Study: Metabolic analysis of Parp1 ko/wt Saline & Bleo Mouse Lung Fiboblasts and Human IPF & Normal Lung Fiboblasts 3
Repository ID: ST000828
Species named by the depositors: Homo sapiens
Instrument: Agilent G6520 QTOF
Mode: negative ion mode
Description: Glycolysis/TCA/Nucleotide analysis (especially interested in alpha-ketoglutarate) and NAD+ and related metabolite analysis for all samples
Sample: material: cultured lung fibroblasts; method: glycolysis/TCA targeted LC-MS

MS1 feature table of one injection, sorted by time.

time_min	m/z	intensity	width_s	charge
22.40	209.935	8.4e2	10	-
22.40	299.003	7.8e2	14	-
22.40	310.899	6.9e2	14	-
22.41	192.902	8.3e2	32	-
22.41	276.932	6.6e2	15	-
22.41	241.215	5.6e2	14	-
22.43	440.869	6.2e2	59	-
22.45	257.818	7.3e2	28	-
22.45	259.922	7.0e2	27	-
22.45	132.866	5.6e2	29	-
22.46	338.986	8.9e2	10	-
22.46	256.234	8.6e2	22	-
22.46	1010.020	7.0e2	33	-
22.48	314.904	9.8e2	27	-
22.48	92.927	5.9e2	9	-
22.53	337.896	6.0e2	22	-
22.55	332.913	1.0e3	15	-
22.55	171.138	9.8e2	20	-
22.55	1080.008	7.7e2	58	-
22.55	331.917	6.5e2	18	-
22.55	335.898	5.6e2	12	-
22.56	155.947	1.2e3	27	-
22.56	338.897	6.8e2	24	-
22.56	311.909	6.7e2	35	-
22.58	263.047	6.2e2	11	-
22.58	255.821	5.9e2	23	-
22.60	260.919	6.8e2	30	-
22.61	248.975	1.2e3	9	-
22.63	294.992	7.0e2	12	-
22.63	310.906	6.6e2	8	-
22.63	487.284	6.5e2	40	-
22.65	426.021	9.4e2	10	-
22.65	197.038	9.0e2	20	-
22.65	152.938	6.6e2	33	-
22.65	263.051	6.4e2	38	-
22.65	364.889	5.9e2	40	-
22.66	229.011	7.3e2	26	-
22.66	116.972	6.3e2	5	-
22.68	274.053	5.6e2	18	-
22.70	284.265	7.0e2	16	-
22.70	212.923	6.6e2	10	-
22.73	214.912	6.3e2	22	-
22.75	728.993	5.9e2	36	-
22.76	194.905	9.7e2	31	-
22.76	176.983	9.0e2	28	-
22.76	994.027	5.7e2	73	-
22.78	157.122	1.3e3	149	-
22.78	257.923	1.1e3	50	-
22.78	248.041	6.9e2	12	-
22.80	396.864	7.0e2	12	-
22.80	276.928	6.7e2	9	-
22.81	984.003	1.2e3	19	-
22.81	116.969	9.9e2	20	-
22.81	241.217	9.7e2	18	-
22.81	234.920	8.7e2	8	-
22.81	192.905	6.8e2	15	-
22.81	305.019	5.7e2	9	-
22.83	155.944	9.0e2	7	-
22.83	523.984	8.2e2	17	-
22.83	597.896	7.7e2	12	-
22.83	443.018	7.1e2	14	-
22.85	209.932	9.9e2	80	-
22.85	299.006	7.3e2	15	-
22.86	597.892	7.7e2	18	-
22.86	270.880	6.6e2	24	-
22.88	285.099	9.1e2	10	-
22.90	156.990	1.0e3	9	-
22.90	132.937	1.0e3	75	-
22.90	156.942	8.1e2	9	-
22.91	543.958	1.6e3	18	1
22.91	234.920	9.7e2	10	-
22.91	426.021	6.7e2	10	-
22.91	150.944	5.6e2	14	-
22.93	156.944	1.3e3	15	-
22.93	270.936	8.0e2	6	-
22.95	256.235	1.0e3	73	-
22.95	996.284	7.2e2	9	-
22.95	287.912	6.1e2	22	-
22.96	306.854	6.5e2	65	-
22.96	1007.993	5.7e2	31	-
22.98	176.044	1.0e3	21	-
22.98	276.934	7.6e2	12	-
23.00	157.124	1.0e3	6	-
23.00	192.955	8.4e2	43	-
23.00	310.900	7.9e2	37	-
23.00	284.265	7.1e2	15	-
23.00	305.023	5.9e2	14	-
23.01	191.021	1.3e3	8	-
23.01	338.894	5.9e2	29	-
23.03	396.863	5.7e2	11	-
23.05	152.936	6.4e2	15	-
23.05	143.108	6.3e2	41	-
23.06	171.138	9.2e2	33	-
23.10	261.055	1.2e3	14	-
23.11	983.994	1.5e3	19	-
23.11	270.934	1.1e3	16	-
23.11	116.968	8.9e2	19	-
23.11	581.955	6.4e2	5	-
23.11	173.077	6.1e2	74	-
23.11	978.975	6.1e2	54	-
